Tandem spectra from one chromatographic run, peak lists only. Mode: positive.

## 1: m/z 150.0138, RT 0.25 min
strong (>30%): 62.982 82.945 120.003 150.014
medium (5-30%): 80.948

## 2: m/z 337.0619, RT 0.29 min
strong (>30%): 337.062
medium (5-30%): 132.003 138.053 146.019 175.045 178.009 203.077 204.024 217.056 221.087 233.051 247.066 279.056
weak (<5%): 164.029

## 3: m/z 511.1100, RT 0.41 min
strong (>30%): 287.055 331.045
medium (5-30%): 225.055 243.065 269.044 305.065
weak (<5%): 56.965 84.040 250.882 261.076 272.308

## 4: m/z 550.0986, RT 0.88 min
strong (>30%): 188.070
medium (5-30%): 112.099 146.060 205.097 302.019 346.010
weak (<5%): 144.081 189.074

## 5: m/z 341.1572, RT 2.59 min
strong (>30%): 341.157
weak (<5%): 81.252

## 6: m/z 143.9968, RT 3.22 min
strong (>30%): 84.960 120.024 122.019
medium (5-30%): 97.008 102.948 102.970 120.981 121.966
weak (<5%): 119.950

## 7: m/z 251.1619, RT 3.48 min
strong (>30%): 250.180 251.161
medium (5-30%): 251.135 251.183
weak (<5%): 251.126

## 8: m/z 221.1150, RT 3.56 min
strong (>30%): 221.115
medium (5-30%): 86.118 156.969

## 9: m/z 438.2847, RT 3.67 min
strong (>30%): 274.216 438.284
medium (5-30%): 76.897 168.163
weak (<5%): 52.893

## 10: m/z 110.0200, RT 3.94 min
strong (>30%): 87.004
medium (5-30%): 67.055 96.009
weak (<5%): 72.937 77.999 81.070 88.004

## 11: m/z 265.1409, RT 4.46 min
strong (>30%): 265.141
medium (5-30%): 81.951 92.937 127.164 212.867 219.876 242.892

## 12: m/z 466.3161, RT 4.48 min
strong (>30%): 302.250 466.316
medium (5-30%): 58.234 65.124 68.134 100.163 363.577 393.998

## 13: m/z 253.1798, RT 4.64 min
strong (>30%): 253.176
medium (5-30%): 95.086 135.080 171.117 189.128 193.122 217.122 225.185 229.927

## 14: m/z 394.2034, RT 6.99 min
strong (>30%): 353.178 371.188
medium (5-30%): 351.163 372.190
weak (<5%): 249.952 257.922 261.953 394.206

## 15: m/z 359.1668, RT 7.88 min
strong (>30%): 359.167
medium (5-30%): 72.937 80.062 90.948 325.719
weak (<5%): 149.070 187.007

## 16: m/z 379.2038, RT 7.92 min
strong (>30%): 315.161 333.172
medium (5-30%): 293.120 295.134 297.151 311.130 313.145 316.165 334.176

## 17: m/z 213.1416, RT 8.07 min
strong (>30%): 131.930 149.940
medium (5-30%): 90.903 167.951 172.956
weak (<5%): 213.142

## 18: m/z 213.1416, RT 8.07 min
strong (>30%): 131.930 149.940
medium (5-30%): 90.903 167.951 172.956 213.142
weak (<5%): 145.043

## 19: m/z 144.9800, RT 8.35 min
strong (>30%): 121.966
medium (5-30%): 62.929 103.955
weak (<5%): 144.982

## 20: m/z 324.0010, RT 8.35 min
strong (>30%): 264.988
medium (5-30%): 107.058 112.929 158.959 181.951 196.938 196.999 198.954 212.970 238.001 239.008 251.979 282.998 324.001

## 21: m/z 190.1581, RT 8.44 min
strong (>30%): 190.159
medium (5-30%): 149.023

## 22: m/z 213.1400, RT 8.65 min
strong (>30%): 131.930 149.940 213.141
medium (5-30%): 90.903 145.043 167.951 172.956 195.131
weak (<5%): 88.076 129.048 148.944

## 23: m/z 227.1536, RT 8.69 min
strong (>30%): 227.154
weak (<5%): 71.917 83.086 122.978 198.789

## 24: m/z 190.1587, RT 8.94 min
strong (>30%): 190.159
medium (5-30%): 149.023
weak (<5%): 148.087

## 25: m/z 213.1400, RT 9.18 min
strong (>30%): 131.930 149.940 213.141
medium (5-30%): 88.076 90.903 129.048 145.043 167.951 172.956
weak (<5%): 195.130

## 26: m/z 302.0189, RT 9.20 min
strong (>30%): 112.100
medium (5-30%): 70.065 71.929 72.937 90.948 114.935 130.966 132.946 217.028 302.019
weak (<5%): 57.991 116.951 244.823

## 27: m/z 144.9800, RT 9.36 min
strong (>30%): 121.966
medium (5-30%): 62.929 103.955
weak (<5%): 144.982

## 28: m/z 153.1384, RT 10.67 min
strong (>30%): 89.002 153.139
medium (5-30%): 98.007 107.109 128.936

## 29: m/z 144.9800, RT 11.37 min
strong (>30%): 121.966
medium (5-30%): 62.929 103.955
weak (<5%): 144.982

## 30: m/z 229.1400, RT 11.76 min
strong (>30%): 211.126
medium (5-30%): 153.139 212.128 229.137

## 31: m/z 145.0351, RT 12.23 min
strong (>30%): 121.966 122.019
medium (5-30%): 62.929 84.960 97.008
weak (<5%): 126.955

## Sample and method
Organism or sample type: Rattus norvegicus
MS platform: Q Exactive
Preparation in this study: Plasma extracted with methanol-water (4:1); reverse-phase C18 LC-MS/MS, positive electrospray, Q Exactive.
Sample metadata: strain: Sprague-Dawley; treatment: prebiotic diet; light cycle: normal light-dark; method: C18 reverse phase, positive mode, Q Exactive; material: blood plasma; time: day 60; extract: methanol-water (4:1); latitude and longitude as deposited: 40.10 N, 102.50 W
Title: ONR Primary - Rat - plasma
MassIVE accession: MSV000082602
